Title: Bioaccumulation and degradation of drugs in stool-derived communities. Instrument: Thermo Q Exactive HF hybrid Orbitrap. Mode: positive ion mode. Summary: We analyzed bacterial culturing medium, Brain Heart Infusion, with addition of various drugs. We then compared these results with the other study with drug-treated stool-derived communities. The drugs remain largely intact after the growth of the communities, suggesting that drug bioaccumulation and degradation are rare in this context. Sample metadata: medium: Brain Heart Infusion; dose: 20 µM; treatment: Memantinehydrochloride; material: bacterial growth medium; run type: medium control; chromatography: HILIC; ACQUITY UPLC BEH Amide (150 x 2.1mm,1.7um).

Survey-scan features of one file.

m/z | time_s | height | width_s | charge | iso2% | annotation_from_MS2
209.092 | 65 | 8.9e6 | 9 | 1 | - | C10H13N2O3+
140.082 | 65 | 8.8e6 | 6 | - | - | C6H10N3O+
150.077 | 66 | 7.1e6 | 7 | 1 | - |
195.149 | 66 | 5.9e6 | 9 | 1 | - | C11H19N2O+
229.118 | 67 | 5.4e6 | 6 | 1 | - |
79.022 | 67 | 6.7e7 | 3 | - | - |
124.087 | 67 | 7.5e6 | 2 | - | - | C6H10N3+
178.134 | 67 | 1.0e7 | 6 | 1 | - | C10H16N3+
170.081 | 68 | 2.1e7 | 8 | 1 | 2 | C8H12NO3+
132.102 | 68 | 9.5e6 | 3 | - | - |
171.076 | 68 | 5.8e6 | 4 | 1 | - |
79.022 | 69 | 6.9e7 | 2 | - | - |
195.077 | 69 | 2.5e7 | 7 | 1 | - | C9H11N2O3+
212.103 | 69 | 7.0e7 | 7 | 1 | - | C9H14N3O3+
137.107 | 69 | 3.5e7 | 4 | - | - | C8H13N2+
226.119 | 69 | 1.9e7 | 7 | 1 | - | C10H16N3O3+
184.108 | 69 | 1.2e7 | 7 | 1 | - | C8H14N3O2+
123.092 | 69 | 6.4e6 | 2 | - | - | C7H11N2+
79.022 | 70 | 5.6e7 | 4 | - | - |
245.096 | 71 | 6.9e7 | 8 | 1 | 4 |
137.107 | 71 | 4.3e7 | 2 | 1 | - | C8H13N2+
132.102 | 71 | 1.1e7 | 7 | - | - |
181.097 | 71 | 9.0e6 | 8 | 1 | - | C9H13N2O2+
282.120 | 71 | 5.3e6 | 8 | 1 | - |
149.107 | 72 | 9.1e6 | 7 | 1 | - | C9H13N2+
88.112 | 73 | 6.5e6 | 4 | 1 | - |
276.134 | 74 | 4.1e7 | 9 | 1 | 1 | C14H18N3O3+
228.134 | 74 | 8.3e6 | 9 | 1 | - | C10H18N3O3+
259.108 | 74 | 5.3e6 | 9 | - | - |
107.086 | 75 | 7.8e6 | 2 | - | - | C8H11+
86.060 | 76 | 7.1e6 | 2 | 1 | - | C4H8NO+
147.076 | 76 | 6.7e6 | 5 | 1 | - |
107.086 | 76 | 1.1e7 | 3 | - | - | C8H11+
455.302 | 76 | 6.8e6 | 4 | 1 | - |
206.102 | 77 | 9.3e6 | 9 | - | - | C8H16NO5+
326.244 | 77 | 5.4e6 | 4 | 1 | - |
102.128 | 79 | 6.4e6 | 7 | - | - | C6H16N+
79.022 | 80 | 4.0e7 | 4 | - | - |
183.113 | 80 | 5.6e6 | 24 | 1 | - |
123.092 | 81 | 3.4e7 | 8 | 1 | - | C7H11N2+
107.086 | 81 | 1.1e7 | 2 | - | - | C8H11+
132.102 | 81 | 1.1e7 | 10 | - | - |
167.118 | 81 | 6.6e6 | 8 | 1 | - | C9H15N2O+
227.103 | 83 | 2.4e7 | 4 | 1 | 1 |
135.092 | 83 | 8.6e6 | 8 | 1 | - |
158.081 | 84 | 2.2e7 | 9 | 1 | - | C7H12NO3+
124.087 | 84 | 9.6e6 | 2 | - | - |
391.270 | 85 | 7.1e6 | 6 | 1 | - | C21H35N4O3+
124.087 | 85 | 1.0e7 | 2 | - | - |
180.165 | 85 | 5.1e6 | 5 | 1 | - |
88.112 | 86 | 6.2e6 | 3 | - | - |
180.175 | 87 | 6.5e8 | 14 | 1 | 1 |
163.148 | 87 | 1.3e8 | 14 | 1 | 1 | C12H19+
212.103 | 87 | 5.1e7 | 9 | 1 | - | C9H14N3O3+
107.086 | 87 | 1.6e7 | 2 | 1 | - | C8H11+
424.263 | 87 | 9.7e6 | 4 | 1 | 4 | C22H38N3O3S+
363.231 | 88 | 7.1e6 | 4 | 1 | - |
79.022 | 90 | 3.2e7 | 3 | - | - |
79.022 | 91 | 3.3e7 | 3 | - | - |
124.087 | 92 | 1.1e7 | 6 | - | - | C6H10N3+
245.096 | 93 | 3.4e7 | 7 | 1 | 4 | C10H17N2O3S+
184.064 | 93 | 3.3e7 | 7 | 1 | 5 | C5H14NO4S+
132.102 | 93 | 9.3e6 | 6 | - | - | C6H14NO2+
226.119 | 93 | 1.4e7 | 6 | 1 | 1 | C10H16N3O3+
88.112 | 94 | 1.5e7 | 7 | 1 | - | C5H14N+
136.062 | 96 | 2.6e8 | 2 | 1 | - | C5H6N5+
79.022 | 96 | 3.3e7 | 7 | - | - |
109.076 | 96 | 2.1e7 | 14 | 1 | - | C6H9N2+
328.187 | 96 | 9.0e6 | 6 | 1 | 3 | C15H26N3O5+
102.128 | 97 | 8.6e6 | 8 | - | - | C6H16N+
485.261 | 97 | 8.1e6 | 5 | 1 | 5 |
378.189 | 98 | 1.0e7 | 4 | 1 | 3 |
136.062 | 98 | 3.9e8 | 3 | 1 | - | C5H6N5+
243.134 | 98 | 5.8e7 | 6 | 1 | 1 |
137.059 | 98 | 7.0e6 | 5 | - | - |
105.070 | 99 | 3.2e7 | 5 | 1 | 3 | C8H9+
122.097 | 99 | 2.5e7 | 6 | 1 | - | C8H12N+
137.046 | 99 | 3.8e7 | 1 | - | - |
194.165 | 99 | 8.3e6 | 5 | 1 | - | C11H20N3+
153.102 | 99 | 7.7e6 | 7 | 1 | - | C8H13N2O+
219.080 | 100 | 1.4e7 | 5 | - | - | C8H15N2O3S+
186.087 | 100 | 5.9e6 | 4 | 1 | - | C7H12N3O3+
272.100 | 100 | 1.4e7 | 3 | 1 | - |
132.102 | 101 | 9.9e6 | 15 | - | - | C6H14NO2+
137.046 | 102 | 2.1e8 | 4 | 1 | - |
206.102 | 102 | 1.4e7 | 6 | 1 | - | C8H16NO5+
404.143 | 102 | 3.5e7 | 3 | 1 | 3 |
164.082 | 102 | 3.1e7 | 4 | 1 | - | C8H10N3O+
79.022 | 102 | 3.0e7 | 4 | - | - |
102.128 | 102 | 1.4e7 | 5 | - | - | C6H16N+
268.104 | 103 | 5.6e8 | 5 | 1 | 1 |
200.103 | 103 | 1.0e7 | 4 | 1 | - | C8H14N3O3+
183.076 | 103 | 6.4e6 | 4 | 1 | - |
67.025 | 103 | 6.3e6 | 4 | - | - |
250.105 | 103 | 1.1e7 | 2 | 1 | - |
269.101 | 103 | 5.6e6 | 5 | - | - |
114.066 | 104 | 9.8e8 | 2 | 1 | - | C4H8N3O+
381.163 | 104 | 5.4e6 | 4 | 1 | - |
95.061 | 105 | 1.8e7 | 4 | 1 | - |
83.061 | 105 | 4.9e6 | 3 | - | - |
114.066 | 105 | 1.4e9 | 2 | 1 | - | C4H8N3O+
227.125 | 105 | 3.0e8 | 4 | 1 | - | C8H15N6O2+
115.070 | 105 | 6.0e7 | 4 | 1 | - |
115.063 | 105 | 1.5e7 | 4 | 1 | - |
228.122 | 105 | 6.5e6 | 3 | - | - |
117.085 | 106 | 7.4e6 | 3 | - | - |
99.092 | 106 | 6.7e6 | 3 | 1 | - | C5H11N2+
102.128 | 106 | 1.5e7 | 11 | - | - | C6H16N+
129.102 | 106 | 1.4e7 | 4 | 1 | - | C6H13N2O+
172.119 | 106 | 7.4e6 | 3 | 1 | - | C6H14N5O+
86.097 | 106 | 1.1e7 | 4 | 1 | - | C5H12N+
84.081 | 106 | 9.6e6 | 5 | 1 | - | C5H10N+
104.107 | 107 | 1.6e9 | 2 | - | - | C5H14NO [M]+
60.045 | 108 | 5.5e6 | 27 | - | - |
104.107 | 109 | 2.6e9 | 3 | 1 | - | C5H14NO [M]+
105.111 | 109 | 1.5e8 | 2 | 1 | - |
214.090 | 109 | 4.2e7 | 65 | 1 | - |
113.164 | 109 | 1.6e7 | 4 | - | - |
167.093 | 109 | 9.8e6 | 5 | - | - | C7H11N4O+
167.118 | 109 | 5.6e6 | 5 | 1 | - |
207.207 | 109 | 5.2e6 | 2 | - | - |
105.111 | 109 | 1.4e8 | 4 | 1 | - |
124.087 | 110 | 1.2e7 | 12 | - | - | C6H10N3+
104.128 | 111 | 6.2e6 | 3 | - | - |
139.087 | 111 | 5.2e6 | 7 | - | - | C7H11N2O+
409.245 | 111 | 6.2e6 | 4 | 1 | - | C20H33N4O5+
104.104 | 111 | 5.5e6 | 2 | - | - |
88.112 | 111 | 9.9e6 | 4 | - | - |
140.082 | 111 | 8.2e6 | 4 | 1 | - |
156.077 | 111 | 5.0e6 | 3 | 1 | - | C6H10N3O2+
211.119 | 112 | 7.0e6 | 3 | 1 | - | C9H15N4O2+
194.165 | 113 | 1.8e7 | 4 | 1 | - | C11H20N3+
79.022 | 113 | 1.9e7 | 9 | - | - |
124.087 | 113 | 1.3e7 | 5 | 1 | - | C6H10N3+
166.072 | 114 | 1.7e7 | 2 | 1 | - |
277.118 | 114 | 1.2e7 | 3 | 1 | - |
358.270 | 114 | 1.0e7 | 4 | 1 | 4 |
314.171 | 114 | 9.3e6 | 4 | 1 | 2 | C14H24N3O5+
602.265 | 114 | 7.6e6 | 7 | 1 | 8 | C29H40N5O7S+
340.187 | 114 | 6.5e6 | 6 | 1 | - |
88.076 | 114 | 4.9e6 | 3 | 1 | - |
154.072 | 114 | 1.5e7 | 3 | 1 | - | C5H7N5O [M+H]+
85.133 | 114 | 2.3e7 | 1 | 1 | - |
292.129 | 114 | 1.1e7 | 3 | 1 | 2 | C14H18N3O4+
156.113 | 114 | 5.9e6 | 2 | 1 | - | C7H14N3O+
229.118 | 115 | 8.4e7 | 4 | 1 | 1 | C10H17N2O4+
273.160 | 115 | 5.7e6 | 2 | 1 | - | C16H21N2O2+
85.133 | 115 | 4.1e7 | 2 | 1 | - |
279.170 | 115 | 2.2e7 | 3 | 1 | 2 |
457.230 | 115 | 1.7e7 | 3 | 1 | 3 | C20H33N4O8+
174.113 | 116 | 1.0e7 | 3 | 1 | - | C8H16NO3+
316.129 | 116 | 1.8e7 | 3 | - | - |
121.065 | 116 | 9.2e6 | 3 | 1 | - | C8H9O+
74.072 | 118 | 4.0e7 | 1 | 1 | - |
376.223 | 118 | 1.6e7 | 6 | 1 | 2 |
183.113 | 118 | 1.4e7 | 3 | 1 | - |
255.170 | 118 | 1.8e7 | 3 | 1 | - | C13H23N2O3+
194.165 | 118 | 1.7e7 | 3 | 1 | - | C11H20N3+
209.129 | 118 | 1.2e7 | 3 | 1 | - | C11H17N2O2+
126.066 | 118 | 5.9e6 | 2 | - | - |
130.098 | 119 | 2.5e8 | 2 | 1 | - | C5H12N3O+
112.087 | 119 | 2.6e7 | 2 | 1 | - |
344.255 | 119 | 1.5e7 | 4 | 1 | - |
131.101 | 119 | 1.3e7 | 3 | - | - |
289.155 | 119 | 9.9e6 | 2 | 1 | - | C16H21N2O3+
211.144 | 119 | 9.0e6 | 4 | 1 | - |
285.135 | 119 | 5.0e6 | 2 | 1 | - |
251.150 | 120 | 2.8e8 | 2 | 1 | 1 |
70.066 | 120 | 2.4e7 | 2 | 1 | - |
79.022 | 120 | 1.7e7 | 13 | - | - |
496.277 | 120 | 4.0e7 | 3 | 1 | 4 | C23H38N5O7+
127.123 | 120 | 1.7e7 | 2 | 1 | - |
84.081 | 120 | 7.3e6 | 3 | 1 | - |
112.051 | 121 | 3.8e7 | 1 | 1 | - |
317.134 | 121 | 9.3e6 | 7 | 1 | - | C13H21N2O7+
237.123 | 121 | 5.6e6 | 2 | 1 | - | C12H17N2O3+
139.087 | 121 | 4.9e6 | 3 | 1 | - | C7H11N2O+
308.172 | 121 | 2.0e7 | 2 | 1 | 2 |
342.239 | 121 | 1.1e7 | 7 | 1 | - | diprotin A, C17H31N3O4 [M+H]+
180.150 | 121 | 6.8e6 | 3 | 1 | - | C10H18N3+
245.186 | 122 | 1.5e8 | 3 | 1 | 1 | C12H25N2O3+
74.061 | 122 | 2.2e7 | 1 | 1 | - |
356.229 | 122 | 6.1e6 | 2 | 1 | - |
473.276 | 122 | 3.7e7 | 2 | 1 | 3 | C25H37N4O5+
197.128 | 122 | 5.6e6 | 3 | 1 | - | C10H17N2O2+
74.061 | 123 | 3.2e7 | 2 | 1 | - |
889.482 | 123 | 1.2e7 | 5 | 1 | 16 |
265.155 | 123 | 8.2e6 | 3 | 1 | - |
318.218 | 123 | 6.8e6 | 2 | 1 | - |
285.135 | 123 | 2.6e7 | 2 | 1 | - |
237.135 | 124 | 8.4e6 | 2 | 1 | - | C11H17N4O2+
194.093 | 124 | 5.1e6 | 2 | 1 | - | C9H12N3O2+
308.172 | 125 | 1.4e7 | 3 | 1 | - |
132.102 | 125 | 9.2e6 | 4 | - | - | C6H14NO2+
242.114 | 125 | 7.2e6 | 3 | 1 | - | C10H16N3O4+
636.339 | 125 | 5.8e6 | 3 | 1 | 9 | C34H46N5O7+
279.170 | 125 | 2.6e7 | 2 | 1 | 1 |
269.107 | 125 | 1.6e7 | 2 | 1 | 4 | C11H17N4O2S+
261.090 | 125 | 1.6e7 | 3 | 1 | 4 | C10H17N2O4S+
330.239 | 125 | 8.6e6 | 3 | 1 | 2 |
318.181 | 126 | 5.7e6 | 3 | 1 | - |
505.302 | 126 | 1.0e7 | 3 | 1 | 5 |
263.142 | 126 | 7.6e6 | 3 | 1 | 5 | C11H23N2O3S+
427.292 | 126 | 2.6e7 | 3 | 1 | 3 | C21H39N4O5+
160.133 | 126 | 2.0e7 | 3 | 1 | - | C8H18NO2+
137.046 | 126 | 9.0e6 | 3 | 1 | - |
661.403 | 126 | 6.7e6 | 2 | 1 | - | C32H53N8O7+
241.155 | 126 | 6.2e6 | 2 | 1 | - | C12H21N2O3+
230.113 | 126 | 5.9e6 | 3 | - | - |
132.113 | 126 | 5.3e6 | 2 | - | - |
235.119 | 127 | 1.5e9 | 2 | 1 | 1 |
237.135 | 127 | 2.7e7 | 2 | 1 | - | C11H17N4O2+
236.116 | 127 | 1.9e7 | 2 | - | - |
469.231 | 127 | 1.0e7 | 2 | 1 | - | C22H29N8O4+
627.350 | 128 | 2.8e7 | 4 | 1 | 10 |
270.192 | 129 | 6.7e7 | 3 | 1 | 1 | C12H24N5O2+
111.044 | 129 | 2.0e7 | 2 | 1 | - | C6H7O2+
60.056 | 129 | 1.5e7 | 2 | - | - |
60.056 | 129 | 1.5e7 | 2 | - | - |
116.082 | 129 | 1.2e7 | 2 | 1 | - | C4H10N3O+
328.223 | 129 | 1.1e7 | 8 | 1 | - |
146.118 | 129 | 9.4e6 | 3 | 1 | - | C7H16NO2+
491.287 | 130 | 3.5e7 | 3 | 1 | 5 |
231.112 | 130 | 1.5e7 | 2 | 1 | - |
79.022 | 131 | 1.1e7 | 3 | - | - |
132.102 | 131 | 1.0e7 | 3 | - | - | C6H14NO2+
316.223 | 131 | 5.7e6 | 3 | 1 | - | C15H30N3O4+
195.113 | 131 | 4.9e6 | 5 | 1 | - | C10H15N2O2+
242.186 | 131 | 6.4e7 | 2 | 1 | 1 | C12H24N3O2+
439.291 | 131 | 2.1e7 | 5 | 1 | 3 | C22H39N4O5+
362.208 | 131 | 6.2e6 | 2 | 1 | - |
276.171 | 131 | 4.9e6 | 2 | 1 | - |
397.208 | 131 | 5.6e7 | 3 | 1 | 3 | C18H29N4O6+
558.329 | 131 | 1.9e7 | 3 | 1 | 6 |
627.372 | 131 | 7.7e6 | 2 | 1 | - |
382.220 | 131 | 6.2e6 | 2 | 1 | - |
152.057 | 132 | 1.1e8 | 2 | 1 | - | C5H6N5O+
304.177 | 132 | 3.1e7 | 2 | 1 | 1 |
288.149 | 132 | 1.2e7 | 2 | 1 | - |
132.102 | 132 | 8.7e6 | 3 | - | - | C6H14NO2+
304.166 | 132 | 5.3e6 | 2 | 1 | - |
231.170 | 133 | 1.1e8 | 4 | 1 | 1 | C11H23N2O3+
530.298 | 133 | 4.6e7 | 2 | 1 | 5 | C27H40N5O6+
265.155 | 133 | 1.3e7 | 2 | 1 | - | Valylphenylalanine, C14H20N2O3 [M+H]+
300.155 | 133 | 1.0e7 | 3 | 1 | 2 | C13H22N3O5+
256.177 | 134 | 2.1e7 | 3 | 1 | - | C11H22N5O2+
212.103 | 134 | 2.3e7 | 3 | 1 | - | C9H14N3O3+
301.130 | 134 | 1.0e7 | 2 | 1 | - | C15H17N4O3+
192.087 | 135 | 5.7e7 | 3 | 1 | 1 | C7H14NO5+
295.165 | 135 | 5.3e6 | 3 | 1 | - | C15H23N2O4+
393.223 | 135 | 9.1e6 | 4 | 1 | 3 | C17H33N2O8+
217.097 | 135 | 7.2e6 | 2 | 1 | - |
254.161 | 136 | 1.2e9 | 2 | 1 | 1 |
276.171 | 136 | 1.5e7 | 2 | 1 | - | C15H22N3O2+
255.158 | 136 | 1.3e7 | 2 | - | - |
195.113 | 136 | 1.1e7 | 2 | 1 | - | C10H15N2O2+
63.540 | 136 | 9.1e6 | 2 | - | - |
279.137 | 136 | 5.5e6 | 2 | 1 | - | C11H23N2O4S+
209.103 | 136 | 1.1e8 | 2 | 1 | - | C9H13N4O2+
328.223 | 136 | 2.0e7 | 3 | 1 | - |
63.540 | 136 | 1.4e7 | 2 | - | - |
229.064 | 136 | 5.0e6 | 2 | - | - |
129.102 | 136 | 2.4e7 | 2 | 1 | - |
385.245 | 137 | 1.0e8 | 2 | 1 | 2 | C18H33N4O5+
243.053 | 137 | 2.2e7 | 2 | 1 | 7 |
366.179 | 137 | 1.1e7 | 3 | 1 | 6 |
247.059 | 137 | 7.6e6 | 1 | - | - |
166.086 | 137 | 1.4e9 | 2 | 1 | - | Phenylalanine, C9H11NO2 [M+H]+
205.097 | 137 | 2.5e8 | 2 | 1 | 1 |
188.071 | 137 | 1.1e8 | 2 | 1 | - |
423.200 | 137 | 5.5e7 | 2 | 1 | 7 |
121.084 | 137 | 3.3e7 | 2 | 1 | - |
461.156 | 137 | 1.2e7 | 2 | 1 | 17 |
118.065 | 137 | 1.2e7 | 2 | - | - |
131.049 | 137 | 8.7e6 | 2 | 1 | - | C9H7O+
149.060 | 137 | 7.6e6 | 2 | - | - |
167.083 | 137 | 5.7e6 | 2 | - | - |
120.081 | 138 | 4.2e8 | 2 | 1 | - | C8H10N+
103.055 | 138 | 3.3e7 | 2 | 1 | - |
281.009 | 138 | 1.7e7 | 2 | 1 | 17 |
107.049 | 138 | 6.8e6 | 2 | - | - |
241.998 | 138 | 8.2e7 | 2 | 1 | 16 |
445.033 | 138 | 7.6e6 | 2 | - | - |
293.161 | 138 | 7.3e6 | 2 | - | - |
325.959 | 138 | 5.0e6 | 2 | - | - |
122.925 | 138 | 1.6e7 | 2 | - | - |
228.171 | 138 | 1.4e7 | 3 | 1 | - | C11H22N3O2+
292.117 | 138 | 9.7e6 | 2 | 1 | - |
208.014 | 139 | 4.9e7 | 2 | 1 | 14 |
291.975 | 139 | 6.2e6 | 2 | - | - |
132.102 | 139 | 2.2e9 | 2 | 1 | - | C6H14NO2+
86.097 | 139 | 4.2e8 | 2 | 1 | - | C5H12N+
87.100 | 139 | 2.4e7 | 2 | - | - |
133.099 | 139 | 8.5e6 | 2 | - | - |
263.139 | 140 | 8.9e6 | 3 | 1 | - |
226.155 | 140 | 1.3e8 | 2 | 1 | - | C11H20N3O2+
133.106 | 141 | 3.5e7 | 2 | - | - |
320.172 | 141 | 1.3e7 | 2 | 1 | - | C15H22N5O3+
229.155 | 142 | 1.8e8 | 2 | 1 | 1 |
267.111 | 142 | 1.5e7 | 3 | 1 | 6 |
86.097 | 142 | 2.9e8 | 2 | - | - | C5H12N+
340.163 | 142 | 5.2e6 | 2 | - | - | C14H27KN3O4+
133.105 | 142 | 8.3e7 | 2 | - | - |
195.088 | 142 | 2.0e7 | 2 | 1 | - | C8H11N4O2+
212.103 | 142 | 7.8e6 | 2 | - | - | C9H14N3O3+
132.129 | 142 | 6.8e6 | 2 | - | - |
207.142 | 142 | 6.4e6 | 2 | - | - |
302.207 | 142 | 6.1e6 | 4 | 1 | - |
86.097 | 143 | 3.6e8 | 2 | - | - |
148.097 | 143 | 1.5e7 | 2 | - | - | C6H14NO3+
322.055 | 143 | 1.3e7 | 2 | - | - | C10H13KN5O5+
69.070 | 143 | 1.2e7 | 2 | - | - |
343.234 | 143 | 6.4e6 | 1 | - | - |
322.176 | 143 | 6.2e6 | 2 | - | - |
132.075 | 143 | 5.4e6 | 3 | - | - |
156.042 | 143 | 3.8e7 | 3 | 1 | 7 |
284.099 | 143 | 1.7e7 | 2 | 1 | - | C10H14N5O5+
152.057 | 143 | 6.7e6 | 1 | - | - | C5H6N5O+
273.121 | 143 | 2.6e7 | 2 | 1 | 8 |
118.086 | 144 | 5.2e9 | 3 | 1 | - |
235.165 | 144 | 3.4e8 | 2 | 1 | 1 |
352.244 | 144 | 9.3e6 | 2 | - | - |
176.139 | 144 | 8.1e6 | 3 | - | - |
119.090 | 145 | 2.7e8 | 3 | 1 | - |
115.087 | 145 | 7.3e7 | 2 | 1 | - | C5H11N2O+
345.224 | 145 | 2.2e7 | 2 | - | - |
288.192 | 145 | 4.1e7 | 2 | 1 | - | C13H26N3O4+
228.145 | 145 | 2.2e7 | 2 | 1 | - |
693.429 | 145 | 6.0e6 | 2 | 1 | - |
292.165 | 145 | 5.2e6 | 2 | - | - | C15H22N3O3+
576.350 | 145 | 4.9e7 | 3 | 1 | 5 | C28H46N7O6+
217.155 | 145 | 3.2e7 | 2 | 1 | - |
562.290 | 145 | 1.2e7 | 2 | 1 | - | C24H44N5O8S+
133.032 | 146 | 5.8e7 | 1 | 1 | 6 | C5H9O2S+
730.359 | 146 | 2.9e7 | 2 | 1 | 12 | C35H52N7O8S+
635.340 | 146 | 5.1e6 | 3 | 1 | - |
150.058 | 146 | 4.9e8 | 2 | 1 | 5 | Methionine, C5H11NO2S [M+H]+
104.053 | 146 | 2.3e7 | 3 | 1 | - | C4H10NS+
838.446 | 146 | 1.4e7 | 2 | 1 | 13 |
239.114 | 146 | 7.6e6 | 2 | - | - | C10H15N4O3+
158.109 | 147 | 1.1e7 | 3 | 1 | - |
385.245 | 147 | 5.8e6 | 3 | 1 | - | C18H33N4O5+
213.123 | 147 | 5.2e6 | 3 | 1 | - | C10H17N2O3+
279.134 | 147 | 5.1e6 | 3 | 1 | - |
237.123 | 147 | 1.3e7 | 3 | 1 | - | C12H17N2O3+
619.291 | 147 | 5.3e6 | 2 | 1 | 7 |
758.408 | 148 | 1.9e7 | 2 | 1 | 12 | C37H56N7O10+
690.359 | 148 | 8.5e6 | 2 | 1 | 15 |
267.134 | 148 | 5.1e6 | 2 | 1 | - | H-Thr-Phe-OH, C13H18N2O4 [M+H]+
652.403 | 148 | 1.0e8 | 2 | 1 | 7 |
138.055 | 148 | 3.5e7 | 2 | 1 | - | C7H8NO2+
332.218 | 148 | 8.4e6 | 3 | 1 | - |
281.150 | 148 | 5.1e6 | 2 | 1 | - | Val-Tyr, C14H20N2O4 [M+H]+
146.092 | 148 | 4.0e7 | 2 | 1 | - |
144.102 | 148 | 4.0e7 | 2 | 1 | - | C7H14NO2+
247.111 | 148 | 9.4e6 | 2 | 1 | 5 | C10H19N2O3S+
674.385 | 149 | 4.0e7 | 2 | 1 | 9 |
203.139 | 149 | 2.2e7 | 2 | 1 | - |
223.108 | 149 | 7.1e6 | 2 | 1 | - |
330.060 | 149 | 5.5e6 | 2 | - | - |
200.139 | 149 | 2.1e7 | 3 | 1 | - | C9H18N3O2+
215.139 | 150 | 2.6e7 | 3 | 1 | 1 | C10H19N2O3+
140.068 | 150 | 6.1e6 | 2 | 1 | - |
72.081 | 151 | 3.0e7 | 1 | 1 | - |
214.130 | 151 | 2.9e7 | 2 | 1 | 1 | C8H16N5O2+
226.045 | 151 | 6.1e6 | 2 | 1 | - |
226.951 | 151 | 9.9e7 | 3 | 1 | 1 |
162.050 | 151 | 7.8e7 | 2 | 1 | - |
90.977 | 151 | 5.5e7 | 3 | 1 | - |
158.964 | 151 | 2.9e7 | 3 | 1 | 1 |
298.025 | 151 | 2.1e7 | 2 | 1 | - |
362.926 | 151 | 1.3e7 | 3 | 1 | 2 |
294.939 | 151 | 1.2e7 | 3 | 1 | 2 |
230.038 | 151 | 9.1e6 | 2 | 1 | - |
182.081 | 151 | 8.1e6 | 4 | 1 | - |
430.914 | 151 | 7.8e6 | 3 | 1 | 3 |
366.012 | 151 | 5.2e6 | 2 | 1 | - |
118.086 | 152 | 2.3e8 | 3 | 1 | - |
72.081 | 152 | 4.6e7 | 2 | 1 | - |
64.016 | 152 | 1.3e7 | 4 | 1 | - |
160.035 | 153 | 2.2e7 | 2 | 1 | - |
158.092 | 153 | 1.0e7 | 3 | 1 | - | C6H12N3O2+
242.001 | 153 | 6.8e6 | 2 | 1 | - |
258.156 | 153 | 5.7e6 | 4 | 1 | - | C10H20N5O3+
309.989 | 153 | 5.1e6 | 2 | 1 | - |
174.014 | 153 | 1.7e7 | 2 | 1 | - |
211.105 | 153 | 6.3e6 | 4 | 1 | - |
477.196 | 153 | 5.0e6 | 3 | 1 | - |
162.112 | 154 | 8.1e7 | 3 | 1 | 1 | C7H16NO3+
116.071 | 154 | 3.9e8 | 3 | 1 | - |
104.071 | 154 | 1.6e8 | 4 | 1 | - | C4H10NO2+
189.123 | 154 | 3.5e7 | 3 | 1 | - |
87.044 | 154 | 3.2e7 | 4 | 1 | - |
86.060 | 154 | 2.8e7 | 4 | 1 | - | C4H8NO+
117.074 | 154 | 2.1e7 | 3 | 1 | - |
130.086 | 154 | 1.7e7 | 3 | 1 | - | C6H12NO2+
455.213 | 154 | 1.3e7 | 3 | 1 | 5 | C20H31N4O8+
70.066 | 154 | 1.2e7 | 3 | 1 | - |
508.252 | 154 | 8.9e6 | 3 | 1 | 5 | C22H34N7O7+
233.150 | 154 | 7.7e6 | 3 | 1 | - |
